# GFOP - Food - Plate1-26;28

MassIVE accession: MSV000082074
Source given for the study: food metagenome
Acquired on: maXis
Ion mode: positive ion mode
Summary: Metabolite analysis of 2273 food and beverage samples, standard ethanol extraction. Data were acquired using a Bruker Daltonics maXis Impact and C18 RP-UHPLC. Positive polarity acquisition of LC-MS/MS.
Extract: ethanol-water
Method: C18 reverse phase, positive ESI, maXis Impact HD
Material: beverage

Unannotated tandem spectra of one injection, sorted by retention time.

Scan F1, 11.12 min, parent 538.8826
203.054 ... 100; 204.058 ... 9; 205.062 ... 3; 282.283 ... 13; 282.321 ... 4
336.812 ... 4; 426.799 ... 4; 536.619 ... 18

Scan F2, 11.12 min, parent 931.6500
99.083 ... 1; 115.075 ... 1; 117.093 ... 5; 157.122 ... 2; 175.134 ... 2
186.125 ... 2; 190.903 ... 1; 203.052 ... 1; 206.142 ... 1; 233.175 ... 2
291.219 ... 1; 331.215 ... 1; 389.255 ... 1; 447.297 ... 2; 503.322 ... 1
505.328 ... 1; 621.414 ... 1; 679.478 ... 2; 680.476 ... 1; 737.505 ... 2
795.545 ... 1; 929.164 ... 1; 929.681 ... 2; 931.650 ... 100

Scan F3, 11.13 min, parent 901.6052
87.043 ... 3; 99.081 ... 3; 117.092 ... 2; 157.124 ... 3; 200.125 ... 3
203.053 ... 2; 203.130 ... 3; 231.086 ... 4; 258.170 ... 2; 337.108 ... 4
417.256 ... 5; 447.294 ... 2; 533.330 ... 4; 707.463 ... 3; 765.491 ... 2
825.546 ... 2; 842.910 ... 5; 843.238 ... 3; 843.542 ... 3; 843.909 ... 3
881.588 ... 2; 899.621 ... 3; 901.605 ... 100

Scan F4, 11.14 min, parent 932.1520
99.083 ... 1; 115.074 ... 1; 117.092 ... 5; 157.109 ... 1; 175.134 ... 3
186.125 ... 2; 190.902 ... 1; 203.053 ... 2; 215.148 ... 2; 233.176 ... 3
244.167 ... 1; 291.215 ... 1; 365.107 ... 1; 371.246 ... 1; 387.238 ... 1
389.265 ... 1; 447.295 ... 1; 505.337 ... 1; 545.377 ... 1; 563.377 ... 2
621.416 ... 2; 679.464 ... 2; 737.509 ... 1; 795.545 ... 1; 893.615 ... 1
911.635 ... 1; 930.642 ... 15; 932.153 ... 100

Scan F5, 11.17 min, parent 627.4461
117.091 ... 13; 175.133 ... 24; 215.147 ... 14; 313.202 ... 16; 371.247 ... 21
380.253 ... 16; 380.751 ... 12; 389.256 ... 33; 409.269 ... 18; 409.776 ... 19
429.288 ... 11; 438.290 ... 15; 447.298 ... 39; 467.310 ... 26; 496.336 ... 21
505.339 ... 16; 525.354 ... 12; 563.383 ... 25; 621.424 ... 26; 624.041 ... 100
624.389 ... 13; 625.045 ... 18

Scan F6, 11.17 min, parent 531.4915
203.052 ... 23; 365.109 ... 22; 366.109 ... 4; 529.404 ... 4; 531.490 ... 100

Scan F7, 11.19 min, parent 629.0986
99.082 ... 1; 117.091 ... 2; 157.104 ... 1; 175.134 ... 1; 186.126 ... 1
233.176 ... 1; 313.207 ... 2; 371.243 ... 1; 380.245 ... 1; 389.255 ... 2
409.274 ... 1; 429.284 ... 1; 438.290 ... 2; 447.301 ... 2; 448.296 ... 1
467.314 ... 1; 496.335 ... 2; 496.838 ... 1; 505.337 ... 2; 525.359 ... 1
525.858 ... 1; 554.375 ... 1; 563.390 ... 2; 621.426 ... 2; 629.099 ... 100

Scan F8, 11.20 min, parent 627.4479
117.091 ... 25; 175.137 ... 22; 186.128 ... 22; 203.054 ... 12; 231.087 ... 16
313.200 ... 16; 351.227 ... 20; 380.251 ... 18; 389.253 ... 47; 409.276 ... 27
438.292 ... 39; 438.795 ... 14; 447.296 ... 37; 467.315 ... 22; 467.808 ... 16
496.336 ... 15; 505.343 ... 36; 506.332 ... 12; 525.353 ... 11; 525.860 ... 14
542.009 ... 11; 563.386 ... 34; 621.428 ... 29; 622.430 ... 12; 624.039 ... 100
625.036 ... 18

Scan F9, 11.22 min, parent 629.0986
117.094 ... 1; 157.106 ... 1; 175.135 ... 1; 186.124 ... 1; 313.203 ... 2
331.208 ... 1; 371.242 ... 1; 380.251 ... 1; 389.255 ... 2; 409.267 ... 2
409.777 ... 1; 429.289 ... 1; 438.294 ... 2; 438.801 ... 1; 447.296 ... 3
467.312 ... 2; 467.815 ... 1; 496.334 ... 1; 505.337 ... 2; 530.383 ... 1
563.388 ... 1; 586.444 ... 1; 621.428 ... 1; 629.099 ... 100

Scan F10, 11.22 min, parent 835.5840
101.098 ... 1; 115.079 ... 1; 157.124 ... 7; 161.120 ... 1; 177.120 ... 2
203.055 ... 1; 206.140 ... 2; 215.168 ... 2; 231.086 ... 1; 233.176 ... 1
235.160 ... 1; 264.185 ... 1; 337.104 ... 1; 365.109 ... 1; 371.247 ... 2
549.355 ... 1; 665.442 ... 1; 677.449 ... 1; 779.862 ... 1; 780.872 ... 1
832.805 ... 1; 833.107 ... 1; 833.560 ... 1; 833.819 ... 1; 835.583 ... 100

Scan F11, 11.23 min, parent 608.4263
80.950 ... 2; 90.976 ... 3; 135.004 ... 3; 203.055 ... 26; 204.056 ... 3
205.062 ... 3; 310.312 ... 2; 608.425 ... 100

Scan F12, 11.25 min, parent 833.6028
99.081 ... 26; 115.076 ... 19; 117.093 ... 19; 157.124 ... 100; 158.121 ... 9
175.135 ... 15; 177.119 ... 14; 203.054 ... 13; 206.142 ... 27; 215.166 ... 30
233.177 ... 10; 235.162 ... 15; 255.167 ... 9; 264.181 ... 12; 273.206 ... 18
371.250 ... 9; 429.280 ... 13; 433.275 ... 10; 487.329 ... 10; 527.365 ... 10
779.865 ... 17; 829.231 ... 8; 830.079 ... 14; 830.593 ... 8; 833.608 ... 21
